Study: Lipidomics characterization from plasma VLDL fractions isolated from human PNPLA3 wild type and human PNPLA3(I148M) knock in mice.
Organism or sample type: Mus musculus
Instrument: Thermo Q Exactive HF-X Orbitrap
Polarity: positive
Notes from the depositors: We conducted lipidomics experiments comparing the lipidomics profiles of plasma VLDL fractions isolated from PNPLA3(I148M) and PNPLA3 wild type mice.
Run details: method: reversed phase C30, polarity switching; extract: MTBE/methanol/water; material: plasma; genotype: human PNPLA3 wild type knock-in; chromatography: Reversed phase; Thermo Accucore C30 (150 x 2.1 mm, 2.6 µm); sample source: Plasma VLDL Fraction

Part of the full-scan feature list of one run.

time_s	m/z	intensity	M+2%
402	253.091	3.1e6	7
402	267.106	2.7e6	-
402	225.096	1.4e6	-
403	789.684	2.5e6	14
404	745.657	2.3e6	-
405	725.608	1.3e6	-
410	391.284	2.7e6	-
410	413.266	2.0e6	-
414	438.379	1.3e6	-
417	570.458	1.2e6	-
424	552.403	3.9e6	7
441	701.620	1.6e7	-
445	703.631	5.6e6	10
448	681.651	6.6e6	-
487	338.342	1.6e6	-
506	745.657	1.3e6	-
507	723.602	1.0e7	-
507	271.152	1.6e6	-
532	755.561	3.1e6	15
532	480.278	1.7e6	-
532	498.289	1.5e6	-
537	580.434	1.3e6	7
616	657.594	2.5e6	-
628	778.539	1.6e6	-
630	780.555	5.6e6	15
636	679.575	1.8e6	-
637	804.555	1.2e7	21
638	854.570	5.3e6	17
639	701.560	1.2e7	10
651	754.539	1.5e6	15
661	830.570	1.8e7	16
661	780.555	1.4e7	13
661	608.466	1.8e6	8
661	322.295	1.4e6	-
664	730.539	5.0e6	15
675	756.555	4.4e7	13
677	689.560	5.3e6	10
678	211.155	1.4e6	-
679	804.555	4.2e6	-
680	792.555	4.0e6	15
680	494.566	2.4e6	7
683	806.570	4.9e7	15
683	828.552	1.4e6	-
688	818.570	1.5e6	17
692	876.560	6.1e6	16
692	599.504	2.2e6	11
692	745.657	1.3e6	-
692	859.534	1.3e6	17
693	780.555	2.1e7	-
694	723.602	9.2e6	12
698	782.570	5.1e7	14
698	902.576	4.5e6	16
698	625.520	1.2e6	15
702	852.560	2.0e6	15
703	768.555	4.0e6	13
709	832.586	2.6e6	-
711	239.111	2.7e6	-
711	794.570	2.3e6	-
714	225.171	3.6e6	-
717	201.135	1.5e6	-
717	744.555	1.0e7	13
720	756.555	2.6e7	13
724	366.321	1.4e6	-
725	707.607	2.3e7	13
726	685.625	3.0e7	19
726	773.689	7.5e6	15
726	729.662	4.4e6	-
726	702.652	4.2e6	14
726	745.695	1.6e6	-
726	859.762	1.3e6	-
727	770.570	6.6e6	14
727	667.614	2.0e6	-
730	422.762	1.4e6	-
730	725.558	2.0e6	-
731	806.570	9.6e8	15
731	703.575	9.4e7	10
731	828.552	1.9e7	-
731	201.638	8.4e6	-
731	201.644	7.4e6	-
731	201.888	4.5e6	-
731	201.895	3.7e6	-
731	817.559	2.4e6	-
731	825.543	1.7e6	-
731	807.000	1.2e6	-
734	826.046	1.3e6	-
737	829.555	1.0e7	10
738	665.656	7.6e6	-
738	376.395	5.7e6	-
738	706.538	3.1e6	-
738	755.556	1.4e6	-
738	208.148	1.3e6	-
739	832.586	1.7e8	16
739	854.567	6.6e6	18
739	773.688	4.7e6	13
739	776.581	1.6e6	-
740	208.142	1.6e6	-
741	760.629	3.1e6	-
741	682.654	1.7e6	-
743	738.648	1.3e8	11
743	707.607	1.0e7	-
